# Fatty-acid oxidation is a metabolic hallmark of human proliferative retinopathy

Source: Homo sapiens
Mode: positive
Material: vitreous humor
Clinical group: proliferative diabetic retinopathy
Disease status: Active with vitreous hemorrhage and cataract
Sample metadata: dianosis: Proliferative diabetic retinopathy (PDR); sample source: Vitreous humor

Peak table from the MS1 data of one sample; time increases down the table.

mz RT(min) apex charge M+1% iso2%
188.128 9.02 2.2e5 - - -
102.091 9.02 1.5e5 - - -
161.114 9.02 1.2e5 - - -
269.125 9.03 2.2e5 - - -
125.985 9.04 1.8e5 - - -
301.173 9.04 1.6e5 - - -
279.192 9.05 1.9e5 - - -
119.083 9.06 4.7e5 - - -
235.165 9.06 1.8e5 - - -
140.996 9.06 1.3e5 - - -
144.982 9.08 1.0e6 - - -
215.089 9.10 1.2e5 - - -
220.935 9.10 2.5e5 - - -
114.091 9.11 7.9e5 - - -
217.107 9.12 7.8e5 - - -
149.023 9.12 6.8e5 - - -
144.102 9.13 2.9e5 - - -
166.086 9.15 3.5e5 - - -
241.031 9.15 2.1e5 - - -
144.982 9.16 1.1e6 - - -
146.980 9.16 5.2e5 - - -
288.922 9.16 2.6e5 - - -
217.107 9.22 6.2e5 - - -
141.000 9.23 9.1e5 - - -
118.065 9.23 7.7e5 - - -
116.071 9.24 7.9e5 - - -
235.057 9.24 1.4e5 - - -
130.097 9.25 7.8e5 1 5 -
281.053 9.25 2.6e5 1 12 -
387.178 9.25 1.8e5 1 9 -
127.098 9.25 1.3e5 - - -
144.102 9.26 1.8e6 - - -
171.149 9.26 1.8e6 - - -
371.213 9.26 1.3e6 1 15 -
158.092 9.26 9.2e5 1 6 -
349.231 9.26 8.8e5 1 12 -
114.091 9.26 7.9e5 - - -
213.075 9.26 5.5e5 - - -
179.090 9.26 4.3e5 - - -
259.071 9.26 3.0e5 1 11 -
157.108 9.26 2.2e5 - - -
393.194 9.26 2.1e5 1 14 -
175.383 9.26 1.9e5 - - -
409.160 9.26 1.6e5 - - -
174.857 9.26 1.3e5 - - -
254.092 9.26 1.2e5 - - -
176.116 9.27 1.2e6 1 7 -
116.071 9.27 8.2e5 - - -
189.134 9.28 1.2e6 - - -
219.083 9.28 8.4e5 1 6 -
266.160 9.29 1.5e5 - - -
217.155 9.30 6.4e5 1 10 -
189.135 9.31 1.5e6 - - -
132.102 9.31 5.6e5 - - -
157.170 9.31 2.1e5 - - -
215.139 9.31 1.4e5 - - -
143.265 9.33 2.6e5 - - -
190.138 9.33 1.2e5 - - -
84.960 9.34 9.2e5 - - -
332.229 9.34 3.0e5 - - -
143.827 9.35 1.9e5 - - -
239.032 9.35 1.6e5 - - -
177.061 9.36 2.9e5 - - -
141.959 9.37 4.2e5 - - -
325.152 9.37 3.3e5 - - -
182.058 9.38 6.1e5 - - -
152.071 9.38 1.2e5 - - -
141.114 9.39 1.8e5 - - -
144.055 9.40 2.6e5 - - -
195.123 9.40 2.2e5 - - -
288.922 9.40 1.5e5 - - -
141.001 9.41 8.4e5 - - -
130.086 9.42 7.7e5 - - -
128.071 9.44 3.0e5 - - -
141.000 9.44 9.6e5 - - -
217.107 9.44 7.6e5 - - -
178.059 9.44 6.5e5 - - -
100.076 9.44 4.7e5 - - -
155.079 9.44 1.9e5 - - -
133.097 9.45 1.6e6 1 5 -
129.102 9.45 7.3e5 - - -
149.023 9.45 7.2e5 - - -
115.087 9.45 6.1e5 1 6 -
218.081 9.45 2.0e5 - - -
201.160 9.45 1.1e5 - - -
176.122 9.46 1.1e6 1 3 -
158.118 9.46 8.7e5 1 9 -
84.960 9.46 6.5e5 - - -
70.065 9.46 3.5e5 - - -
139.988 9.46 1.3e5 - - -
148.116 9.47 1.6e6 1 3 -
131.090 9.47 1.1e6 1 3 -
231.065 9.47 3.7e5 - - -
331.165 9.47 2.3e5 - - -
147.115 9.47 1.6e5 - - -
204.123 9.47 1.2e5 - - -
207.051 9.47 1.1e5 - - -
84.081 9.48 1.7e6 1 5 -
191.077 9.48 1.3e6 1 6 -
144.982 9.48 8.3e5 - - -
